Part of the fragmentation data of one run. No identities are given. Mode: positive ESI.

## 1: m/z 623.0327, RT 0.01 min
(331.9552 61) | (393.9699 144) | (413.9780 116) | (415.9738 106) | (455.9875 132) | (457.9783 40) | (475.9937 149) | (477.9895 258) | (540.0063 783) | (541.0095 79) | (558.0173 234) | (623.0328 999)

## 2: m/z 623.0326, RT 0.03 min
(291.9375 45) | (331.9529 81) | (351.9574 75) | (353.9543 41) | (373.9668 40) | (393.9688 157) | (413.9775 123) | (415.9727 114) | (455.9898 177) | (457.9850 60) | (475.9922 210) | (477.9893 361) | (540.0063 999) | (541.0083 101) | (558.0169 270) | (623.0316 976)

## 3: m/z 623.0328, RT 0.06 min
(289.9433 36) | (291.9386 37) | (331.9541 90) | (351.9617 61) | (353.9545 37) | (393.9698 169) | (413.9769 90) | (415.9738 110) | (416.9609 36) | (455.9861 188) | (457.9829 68) | (475.9929 173) | (477.9894 326) | (478.9866 37) | (540.0059 861) | (541.0111 108) | (558.0159 291) | (623.0316 999)

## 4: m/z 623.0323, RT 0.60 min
(331.9535 81) | (351.9587 84) | (353.9554 47) | (373.9639 40) | (393.9708 205) | (413.9766 95) | (415.9698 102) | (455.9871 182) | (457.9840 57) | (475.9927 188) | (477.9882 348) | (478.9869 42) | (540.0058 999) | (541.0076 116) | (558.0156 300) | (559.0183 46) | (623.0312 952)

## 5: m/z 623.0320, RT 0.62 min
(269.9392 38) | (331.9523 81) | (333.9477 37) | (351.9592 67) | (393.9693 179) | (413.9757 97) | (415.9738 86) | (455.9870 182) | (457.9822 61) | (475.9940 139) | (477.9871 336) | (540.0057 860) | (541.0057 105) | (558.0169 278) | (623.0310 999)

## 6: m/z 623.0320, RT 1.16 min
(125.9897 41) | (269.9354 38) | (287.9490 43) | (289.9439 39) | (331.9538 109) | (351.9620 49) | (373.9651 38) | (393.9699 196) | (395.9659 42) | (413.9771 132) | (415.9727 132) | (455.9880 145) | (457.9873 40) | (475.9934 197) | (477.9893 341) | (540.0060 931) | (541.0108 119) | (558.0177 283) | (559.0222 60) | (623.0319 999)

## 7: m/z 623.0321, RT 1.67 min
(289.9406 37) | (331.9524 59) | (351.9573 47) | (373.9613 40) | (393.9698 101) | (395.9634 45) | (413.9781 113) | (415.9718 104) | (455.9881 114) | (475.9919 143) | (477.9893 275) | (540.0068 685) | (541.0064 79) | (558.0179 216) | (623.0311 999)

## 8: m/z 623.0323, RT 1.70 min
(269.9379 38) | (274.9339 37) | (287.9447 44) | (289.9436 39) | (331.9514 63) | (351.9594 55) | (393.9701 157) | (413.9730 96) | (415.9736 97) | (455.9876 154) | (457.9808 44) | (475.9915 135) | (477.9893 340) | (540.0052 812) | (541.0118 81) | (558.0182 303) | (623.0322 999)

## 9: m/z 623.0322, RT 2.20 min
(329.9582 40) | (331.9519 66) | (351.9600 60) | (353.9557 38) | (393.9709 113) | (413.9763 128) | (415.9732 105) | (455.9870 116) | (457.9799 46) | (475.9923 161) | (477.9899 270) | (540.0060 822) | (541.0119 88) | (558.0172 281) | (623.0317 999)

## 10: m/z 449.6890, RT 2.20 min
(70.0632 315) | (104.0527 95) | (110.0688 310) | (133.0575 93) | (166.0599 222) | (181.1060 106) | (192.0787 144) | (209.1029 804) | (209.1400 53) | (210.1022 81) | (213.0856 323) | (219.1250 50) | (229.1182 68) | (230.1117 999) | (237.1346 98) | (247.1231 74) | (251.1430 58) | (259.1186 72) | (308.1732 438) | (330.1286 49) | (337.0612 51) | (380.7596 49) | (411.1766 65) | (423.1979 56)

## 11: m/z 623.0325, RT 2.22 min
(289.9433 51) | (290.9294 58) | (331.9533 113) | (351.9577 46) | (353.9539 57) | (393.9686 197) | (413.9760 104) | (415.9726 126) | (455.9844 175) | (457.9824 49) | (475.9907 235) | (477.9883 394) | (478.9823 52) | (540.0059 938) | (541.0060 130) | (558.0164 346) | (623.0309 999)

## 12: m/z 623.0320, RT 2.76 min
(289.9415 35) | (291.9365 38) | (331.9542 80) | (351.9572 57) | (353.9547 35) | (393.9697 154) | (413.9764 92) | (415.9705 101) | (455.9862 165) | (457.9833 57) | (475.9920 182) | (477.9883 324) | (540.0060 847) | (541.0099 98) | (558.0163 301) | (623.0320 999)

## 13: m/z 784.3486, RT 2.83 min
(70.0627 65) | (184.1060 50) | (211.0378 47) | (212.1013 458) | (229.1159 59) | (231.0583 143) | (280.1675 44) | (307.1740 75) | (325.1870 379) | (326.1928 58) | (327.1312 46) | (338.1083 60) | (345.1048 295) | (410.2486 52) | (440.2132 64) | (440.2522 223) | (441.2525 81) | (442.1606 99) | (480.2048 54) | (528.2184 75) | (537.2305 76) | (539.1727 120) | (555.2397 54) | (556.1947 427) | (557.1932 69) | (635.2368 48) | (641.2941 134) | (642.2823 113) | (652.2556 385) | (653.2582 134) | (669.2817 999) | (670.2837 202) | (671.2876 112) | (672.2821 54) | (675.1216 62) | (784.3512 120)

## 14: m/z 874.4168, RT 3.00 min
(204.0852 41) | (213.0834 56) | (284.1274 94) | (286.1404 67) | (342.1682 62) | (383.1872 47) | (401.2025 999) | (402.2045 158) | (456.2041 49) | (474.2190 159) | (502.2510 142) | (503.2524 49) | (553.2584 63) | (589.2802 63) | (614.2784 59) | (615.2849 41) | (739.3171 81) | (757.3431 81) | (758.3442 84) | (856.4213 47) | (874.4289 272)

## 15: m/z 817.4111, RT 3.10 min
(266.1810 42) | (294.1795 96) | (343.1970 70) | (440.2497 999) | (441.2572 206) | (442.2489 49) | (541.3040 74) | (817.4085 174)

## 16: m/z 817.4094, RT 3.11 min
(294.1785 83) | (343.1976 65) | (431.1928 42) | (440.2496 999) | (441.2526 181) | (442.2511 60) | (523.2797 41) | (541.2954 132) | (542.3022 85) | (671.3347 57) | (817.4075 182)

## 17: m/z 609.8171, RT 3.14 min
(110.0714 50) | (156.0755 106) | (219.1466 76) | (223.1546 658) | (224.1581 49) | (230.0780 87) | (251.1496 999) | (252.1551 140) | (361.1723 100) | (423.2339 141) | (424.2353 59) | (547.2602 40) | (607.3003 70) | (608.3123 58) | (609.8195 388)

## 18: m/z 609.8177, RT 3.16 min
(110.0698 111) | (156.0772 164) | (178.1334 58) | (223.1546 625) | (251.1510 999) | (252.1515 79) | (298.1512 55) | (413.0438 50) | (417.2129 52) | (423.2384 154) | (424.2398 102) | (439.2153 61) | (461.0441 73) | (524.3137 50) | (538.2040 61) | (541.2875 139) | (547.2491 63) | (609.8151 562)

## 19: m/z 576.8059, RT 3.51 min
(70.0640 73) | (71.0683 68) | (72.0790 92) | (116.0680 59) | (120.0785 215) | (141.1007 132) | (154.0480 50) | (169.0972 341) | (171.1128 75) | (187.1059 54) | (187.1467 50) | (209.1003 237) | (215.1398 323) | (229.1550 96) | (230.1598 58) | (243.1428 53) | (261.1570 132) | (268.1669 97) | (270.1425 52) | (272.0537 52) | (276.0769 59) | (286.1748 999) | (287.1787 256) | (316.1874 138) | (322.1894 251) | (323.1897 59) | (376.2038 65) | (387.2148 89) | (411.2183 82) | (425.2152 187) | (425.7198 69) | (518.2637 111) | (528.2404 53) | (546.2493 78) | (547.2502 58) | (558.3167 53)

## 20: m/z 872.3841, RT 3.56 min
(644.0208 70) | (761.6017 57) | (809.8674 58) | (861.3585 62) | (863.5837 57) | (870.6375 74) | (872.3818 999)

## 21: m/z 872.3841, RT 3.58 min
(241.0642 56) | (249.1025 56) | (391.7360 55) | (843.1261 88) | (847.6270 64) | (859.5420 66) | (860.4555 72) | (866.9707 61) | (868.3693 78) | (869.3635 93) | (869.4452 87) | (870.4370 55) | (870.6235 73) | (872.3878 999)

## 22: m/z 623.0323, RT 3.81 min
(331.9561 67) | (333.9453 41) | (351.9585 46) | (353.9581 65) | (393.9714 187) | (395.9655 50) | (413.9751 120) | (415.9712 139) | (455.9871 167) | (457.9822 67) | (475.9934 212) | (477.9879 323) | (540.0052 997) | (541.0081 139) | (558.0171 316) | (623.0323 999)

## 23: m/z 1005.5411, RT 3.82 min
(248.1279 41) | (312.2265 84) | (447.2971 45) | (513.2512 45) | (531.2610 999) | (532.2633 283) | (533.2537 46) | (694.3232 257) | (695.3090 55) | (696.3188 54) | (696.4088 53) | (793.3869 93) | (841.4479 44) | (859.4847 98) | (860.4879 79) | (1005.5466 713)

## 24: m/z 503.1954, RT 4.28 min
(85.0273 65) | (145.0492 82) | (263.0593 119) | (272.0660 130) | (399.1678 136) | (399.6693 51) | (422.1689 999) | (422.6713 416) | (423.1707 113) | (431.1762 76) | (431.6780 42) | (503.1939 342)

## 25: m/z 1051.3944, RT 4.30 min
(843.3352 999) | (844.3308 380) | (845.3544 109) | (989.4167 293) | (990.4328 115) | (991.4285 54) | (1005.3858 652) | (1006.3911 287) | (1007.3872 162) | (1011.4122 50) | (1047.3750 118) | (1048.3793 56) | (1049.3834 106) | (1051.3870 75)

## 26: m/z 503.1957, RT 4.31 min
(85.0274 69) | (127.0379 73) | (145.0488 65) | (263.0591 144) | (272.0651 108) | (399.1674 150) | (399.6671 65) | (422.1689 999) | (422.6715 462) | (423.1708 127) | (431.1735 69) | (431.6766 49) | (503.1958 347)

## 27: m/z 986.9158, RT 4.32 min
(145.0491 121) | (163.0598 207) | (289.0929 77) | (319.2234 287) | (320.2292 159) | (325.1118 999) | (326.1166 165) | (481.2832 157) | (482.2757 48) | (487.1655 399) | (488.1641 88) | (504.1889 41) | (643.3290 54) | (649.2217 53) | (905.8825 62) | (984.4772 45) | (986.9159 719)

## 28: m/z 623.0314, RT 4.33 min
(125.9894 52) | (289.9392 39) | (290.9306 36) | (291.9374 38) | (331.9566 78) | (351.9607 60) | (353.9513 41) | (393.9705 199) | (413.9772 90) | (415.9705 86) | (455.9872 142) | (457.9779 71) | (475.9936 145) | (477.9884 293) | (540.0052 775) | (541.0103 102) | (558.0153 283) | (559.0172 54) | (623.0306 999)

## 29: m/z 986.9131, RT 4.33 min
(145.0507 106) | (163.0592 167) | (319.2212 248) | (325.1105 999) | (326.1140 105) | (481.2840 78) | (487.1635 210) | (530.1525 72) | (643.3414 78) | (644.3394 91) | (806.3776 77) | (883.7640 85) | (986.9238 157)

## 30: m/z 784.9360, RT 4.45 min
(199.1465 119) | (199.1763 172) | (227.1750 909) | (228.1774 98) | (258.1071 89) | (312.2251 116) | (313.1527 75) | (326.2437 751) | (327.2467 166) | (362.2050 146) | (390.2361 73) | (397.3159 89) | (398.3196 95) | (421.1706 88) | (425.3119 999) | (426.3164 231) | (475.2890 205) | (476.2914 78) | (489.3067 409) | (490.3107 203) | (491.2480 232) | (491.7486 159) | (543.3570 81) | (560.3801 167) | (561.3804 69) | (572.7853 222) | (573.2803 111) | (573.7923 102) | (574.2922 67) | (588.3721 591) | (589.3740 180) | (672.3488 132) | (672.8510 79) | (673.3544 63) | (702.3947 93) | (784.9366 702)

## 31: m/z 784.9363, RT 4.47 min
(136.0764 74) | (199.1432 88) | (199.1795 207) | (227.1749 653) | (228.1799 122) | (258.1088 74) | (312.2278 66) | (326.2435 999) | (327.2504 113) | (390.2539 68) | (397.3171 125) | (422.2738 60) | (425.3134 517) | (426.3139 170) | (427.3120 77) | (445.2892 61) | (475.2828 90) | (476.2817 58) | (489.3062 191) | (490.3109 112) | (491.2491 115) | (560.3844 97) | (571.8363 54) | (573.2925 145) | (574.2754 77) | (588.3728 278) | (589.3771 400) | (590.3801 80) | (622.3309 62) | (629.3857 57) | (671.8474 112) | (672.3545 179) | (721.9235 62) | (784.9426 519)

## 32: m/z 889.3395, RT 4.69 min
(681.2857 41) | (827.3663 69) | (828.3687 64) | (843.3339 999) | (844.3347 471) | (845.3448 104) | (849.3625 43)

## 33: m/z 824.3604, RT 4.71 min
(145.0481 166) | (163.0590 247) | (319.2261 238) | (320.2283 36) | (325.1120 753) | (326.1163 89) | (481.2806 30) | (487.1647 56) | (665.2556 56) | (665.7533 42) | (824.3575 999)

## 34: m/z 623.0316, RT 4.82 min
(289.9430 61) | (331.9515 69) | (351.9612 76) | (353.9561 38) | (393.9684 135) | (395.9622 40) | (413.9771 114) | (415.9758 80) | (455.9846 154) | (475.9948 172) | (477.9907 328) | (540.0060 848) | (541.0102 69) | (558.0159 270) | (559.0218 40) | (623.0309 999)

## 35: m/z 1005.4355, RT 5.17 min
(262.8810 63) | (357.2805 56) | (529.2146 51) | (591.2183 52) | (631.1517 999) | (632.1562 207) | (633.1008 59) | (633.1794 52) | (1001.4732 59) | (1002.4276 56) | (1005.4418 199)

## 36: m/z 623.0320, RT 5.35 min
(289.9413 39) | (331.9517 53) | (351.9589 48) | (352.9420 39) | (353.9565 52) | (393.9702 152) | (413.9773 95) | (415.9735 87) | (455.9879 141) | (475.9925 184) | (476.9963 38) | (477.9883 392) | (478.9934 65) | (540.0060 947) | (541.0058 101) | (558.0135 258) | (623.0321 999)

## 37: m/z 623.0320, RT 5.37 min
(291.9400 54) | (331.9530 87) | (351.9582 64) | (393.9715 226) | (413.9755 99) | (415.9693 121) | (455.9874 169) | (457.9839 40) | (475.9920 143) | (477.9919 356) | (540.0067 932) | (541.0120 94) | (558.0162 271) | (623.0330 999)

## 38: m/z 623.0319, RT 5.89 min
(289.9423 46) | (331.9509 61) | (351.9597 43) | (393.9725 141) | (413.9769 88) | (415.9731 89) | (455.9869 156) | (457.9886 44) | (475.9920 124) | (477.9894 217) | (540.0073 776) | (541.0095 120) | (558.0182 295) | (623.0317 999)

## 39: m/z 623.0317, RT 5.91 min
(331.9509 64) | (351.9600 45) | (393.9723 122) | (411.9774 42) | (413.9773 86) | (415.9723 91) | (455.9860 118) | (457.9838 46) | (475.9944 167) | (477.9886 247) | (478.9881 42) | (540.0069 832) | (541.0134 66) | (558.0164 193) | (623.0309 999)

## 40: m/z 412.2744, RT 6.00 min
(119.0837 321) | (135.1161 101) | (165.1320 116) | (199.1464 134) | (221.1503 199) | (238.2546 166) | (239.2586 199) | (247.1684 122) | (261.1802 107) | (273.1791 92) | (321.2577 110) | (357.2761 999) | (358.2828 250) | (370.8805 108) | (373.2671 93)

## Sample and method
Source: Homo sapiens
Mass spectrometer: maXis
Preparation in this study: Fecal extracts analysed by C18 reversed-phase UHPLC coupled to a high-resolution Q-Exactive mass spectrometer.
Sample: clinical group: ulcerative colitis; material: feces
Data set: IBD Severity Part 2 Human Samples
Keywords: Human, IBD, Fecal, Serum
